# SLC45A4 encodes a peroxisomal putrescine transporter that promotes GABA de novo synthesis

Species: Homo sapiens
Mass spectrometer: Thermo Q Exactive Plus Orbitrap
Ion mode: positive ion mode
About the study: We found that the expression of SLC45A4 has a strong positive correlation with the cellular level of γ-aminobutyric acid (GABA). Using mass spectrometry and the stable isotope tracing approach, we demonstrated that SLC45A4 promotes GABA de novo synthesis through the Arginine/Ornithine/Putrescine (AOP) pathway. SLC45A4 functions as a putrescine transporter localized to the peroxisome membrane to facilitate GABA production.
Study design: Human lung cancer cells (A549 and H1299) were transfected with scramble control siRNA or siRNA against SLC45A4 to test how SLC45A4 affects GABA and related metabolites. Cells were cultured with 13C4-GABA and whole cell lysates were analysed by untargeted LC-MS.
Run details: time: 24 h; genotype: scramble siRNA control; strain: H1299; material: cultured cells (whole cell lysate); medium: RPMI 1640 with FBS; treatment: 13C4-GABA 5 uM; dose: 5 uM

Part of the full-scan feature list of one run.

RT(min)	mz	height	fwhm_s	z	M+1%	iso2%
6.72	735.908	1.1e5	2	-	-	-
6.72	545.889	1.1e5	2	-	-	-
6.72	313.234	1.1e5	14	-	-	-
6.72	872.915	1.0e5	4	-	-	-
6.72	844.983	9.6e4	4	-	-	-
6.73	696.956	2.7e5	7	-	-	-
6.73	586.889	1.9e5	6	-	-	-
6.73	444.959	1.4e5	3	-	-	-
6.73	547.940	1.3e5	6	-	-	-
6.73	720.918	1.1e5	4	-	-	-
6.73	533.908	2.5e5	5	-	-	-
6.73	728.914	2.1e5	5	-	-	-
6.73	810.915	1.7e5	6	-	-	-
6.73	602.947	1.5e5	7	-	-	-
6.73	281.951	1.3e5	11	-	-	-
6.73	534.897	1.3e5	5	-	-	-
6.73	708.911	1.3e5	6	-	-	-
6.73	616.412	1.2e5	2	-	-	-
6.73	116.071	8.8e4	2	-	-	-
6.73	211.959	8.0e4	6	-	-	-
6.74	345.987	2.9e5	11	-	-	-
6.74	492.907	2.5e5	5	-	-	-
6.74	105.027	2.2e5	4	-	-	-
6.74	408.308	1.9e5	13	-	-	-
6.74	482.905	1.9e5	7	-	-	-
6.74	648.890	8.9e4	5	-	-	-
6.74	240.975	6.0e4	22	-	-	-
6.75	249.001	3.0e5	12	-	-	-
6.75	105.027	1.4e5	7	-	-	-
6.75	504.887	1.2e5	5	-	-	-
6.75	546.881	1.2e5	6	-	-	-
6.75	627.890	1.1e5	3	-	-	-
6.75	641.923	1.1e5	3	-	-	-
6.75	368.950	1.0e5	7	-	-	-
6.75	356.912	9.5e4	5	-	-	-
6.75	638.915	7.6e4	3	-	-	-
6.75	414.269	6.0e4	5	-	-	-
6.75	656.912	2.6e5	6	-	-	-
6.75	481.915	2.0e5	4	-	-	-
6.75	466.979	2.0e5	9	-	-	-
6.75	522.923	1.8e5	7	-	-	-
6.75	250.177	1.4e5	10	-	-	-
6.75	331.208	1.1e5	11	-	-	-
6.75	147.162	7.1e4	2	-	-	-
6.75	264.985	6.9e4	6	-	-	-
6.76	598.975	1.5e5	2	-	-	-
6.76	544.905	1.5e5	5	-	-	-
6.76	462.902	1.3e5	6	-	-	-
6.76	710.889	8.6e4	4	-	-	-
6.76	286.948	7.5e4	9	-	-	-
6.76	174.081	6.7e4	10	-	-	-
6.76	248.004	2.7e5	12	-	-	-
6.76	413.265	1.8e5	13	-	-	-
6.76	400.902	1.8e5	6	-	-	-
6.76	626.907	1.4e5	7	-	-	-
6.76	323.002	1.2e5	10	-	-	-
6.76	493.896	1.2e5	6	-	-	-
6.76	187.078	1.0e5	5	-	-	-
6.76	628.884	1.0e5	5	-	-	-
6.76	556.911	7.4e4	2	-	-	-
6.76	451.002	6.8e4	3	-	-	-
6.77	450.948	1.6e5	7	-	-	-
6.77	438.916	1.6e5	6	-	-	-
6.77	572.942	8.5e4	2	-	-	-
6.77	484.884	8.0e4	4	-	-	-
6.77	168.099	6.2e4	4	-	-	-
6.77	370.947	5.4e4	5	-	-	-
6.77	402.881	7.3e4	5	-	-	-
6.77	408.937	5.9e4	3	-	-	-
6.78	378.920	3.0e5	5	-	-	-
6.78	380.899	2.1e5	6	-	-	-
6.78	438.942	1.3e5	8	-	-	-
6.78	422.884	1.1e5	8	-	-	-
6.78	524.902	1.1e5	6	-	-	-
6.78	252.928	1.1e5	5	-	-	-
6.78	240.999	1.0e5	26	-	-	-
6.78	340.881	8.5e4	4	-	-	-
6.78	526.882	7.8e4	3	-	-	-
6.78	258.043	5.3e4	3	-	-	-
6.78	573.016	2.2e5	4	-	-	-
6.78	340.035	7.0e4	4	-	-	-
6.78	302.049	5.6e4	4	-	-	-
6.78	198.951	4.6e4	2	-	-	-
6.79	144.927	2.6e5	11	-	-	-
6.79	258.032	1.8e5	8	-	-	-
6.79	274.936	1.2e5	8	-	-	-
6.79	490.941	1.1e5	4	-	-	-
6.79	78.956	9.4e4	14	-	-	-
6.79	186.914	7.9e4	5	-	-	-
6.79	576.976	6.9e4	4	-	-	-
6.79	346.988	5.0e4	2	-	-	-
6.79	819.024	4.2e4	2	-	-	-
6.79	491.013	2.0e5	4	-	-	-
6.79	655.019	1.9e5	3	-	-	-
6.79	551.036	1.7e5	4	-	-	-
6.79	631.057	1.3e5	4	-	-	-
6.79	737.021	1.1e5	3	-	-	-
6.79	129.052	1.1e5	8	-	-	-
6.79	348.977	9.3e4	8	-	-	-
6.79	425.041	8.9e4	4	-	-	-
6.79	656.996	8.7e4	3	-	-	-
6.79	380.027	8.1e4	3	-	-	-
6.79	301.034	7.1e4	5	-	-	-
6.79	738.998	6.3e4	2	-	-	-
6.79	362.225	5.3e4	3	-	-	-
6.79	300.113	5.2e4	3	-	-	-
6.79	531.005	4.8e4	3	-	-	-
6.80	302.040	2.1e5	6	-	-	-
6.80	157.083	2.0e5	14	-	-	-
6.80	492.992	1.1e5	5	-	-	-
6.80	212.935	9.5e4	8	-	-	-
6.80	583.103	8.1e4	3	-	-	-
6.80	343.039	8.0e4	5	-	-	-
6.80	300.028	6.5e4	5	-	-	-
6.80	257.135	6.0e4	3	-	-	-
6.80	217.019	5.8e4	6	-	-	-
6.80	658.978	5.3e4	3	-	-	-
6.80	167.169	1.5e5	7	-	-	-
6.80	289.031	1.4e5	5	-	-	-
6.80	553.014	1.3e5	4	-	-	-
6.80	554.993	1.1e5	4	-	-	-
6.80	239.088	1.1e5	13	-	-	-
6.80	574.995	1.1e5	4	-	-	-
6.80	140.068	1.0e5	4	-	-	-
6.80	256.014	7.2e4	6	-	-	-
6.80	213.109	6.6e4	9	-	-	-
6.80	449.002	6.4e4	3	-	-	-
6.80	585.083	4.9e4	3	-	-	-
6.81	410.990	2.6e5	5	-	-	-
6.81	233.078	2.0e5	10	-	-	-
6.81	432.973	1.3e5	3	-	-	-
6.81	469.032	1.3e5	4	-	-	-
6.81	412.970	1.3e5	10	-	-	-
6.81	327.349	1.1e5	13	-	-	-
6.81	494.973	9.8e4	7	-	-	-
6.81	471.011	9.4e4	4	-	-	-
6.81	558.951	9.0e4	6	-	-	-
6.81	321.985	8.9e4	5	-	-	-
6.81	207.027	1.5e5	15	-	-	-
6.81	501.101	1.4e5	4	-	-	-
6.81	649.001	6.7e4	3	-	-	-
6.81	241.973	4.7e4	14	-	-	-
6.81	243.999	4.6e4	3	-	-	-
6.82	298.024	2.1e5	5	-	-	-
6.82	250.070	1.7e5	4	-	-	-
6.82	453.147	1.5e5	2	-	-	-
6.82	543.038	1.2e5	6	-	-	-
6.82	208.025	1.1e5	24	-	-	-
6.82	260.030	1.1e5	6	-	-	-
6.82	336.089	1.0e5	3	-	-	-
6.82	332.073	8.8e4	3	-	-	-
6.82	292.080	8.0e4	5	-	-	-
6.82	235.993	7.4e4	9	-	-	-
6.82	189.073	7.1e4	7	-	-	-
6.82	292.091	6.9e4	2	-	-	-
6.82	566.999	6.9e4	4	-	-	-
6.82	501.027	6.0e4	5	-	-	-
6.82	158.096	4.2e4	3	-	-	-
6.82	367.000	2.7e5	5	-	-	-
6.82	363.055	2.5e5	11	1	20	-
6.82	254.086	2.2e5	3	-	-	-
6.82	443.059	2.2e5	6	-	-	-
6.82	204.226	1.3e5	19	-	-	-
6.82	326.001	9.1e4	5	-	-	-
6.82	384.042	8.0e4	5	-	-	-
6.82	253.079	7.7e4	3	-	-	-
6.82	102.128	6.9e4	3	-	-	-
6.82	296.023	6.8e4	10	-	-	-
6.82	371.034	6.8e4	3	-	-	-
6.82	607.064	5.3e4	3	-	-	-
6.82	418.092	4.7e4	1	-	-	-
6.82	409.311	4.6e4	4	-	-	-
6.83	216.021	2.8e5	6	-	-	-
6.83	350.969	2.3e5	6	-	-	-
6.83	155.015	2.1e5	9	-	-	-
6.83	165.001	2.0e5	26	-	-	-
6.83	180.067	1.4e5	6	-	-	-
6.83	556.972	1.1e5	6	-	-	-
6.83	220.046	9.1e4	7	-	-	-
6.83	263.145	7.4e4	3	-	-	-
6.83	587.062	7.0e4	4	-	-	-
6.83	484.996	5.9e4	4	-	-	-
6.83	525.061	5.6e4	4	-	-	-
6.83	224.054	4.9e4	4	-	-	-
6.83	527.061	4.8e4	3	-	-	-
6.83	160.181	4.3e4	4	-	-	-
6.83	216.116	2.8e5	7	-	-	-
6.83	135.016	2.0e5	6	-	-	-
6.83	377.087	1.7e5	6	-	-	-
6.83	183.691	1.5e5	4	-	-	-
6.83	262.112	9.7e4	11	-	-	-
6.83	115.619	9.7e4	17	-	-	-
6.83	339.074	9.7e4	5	-	-	-
6.83	218.025	7.2e4	7	-	-	-
6.84	295.084	2.1e5	6	-	-	-
6.84	219.031	1.2e5	5	-	-	-
6.84	589.041	7.8e4	8	-	-	-
6.84	401.048	7.0e4	7	-	-	-
6.84	315.177	6.4e4	9	-	-	-
6.84	216.128	6.2e4	11	-	-	-
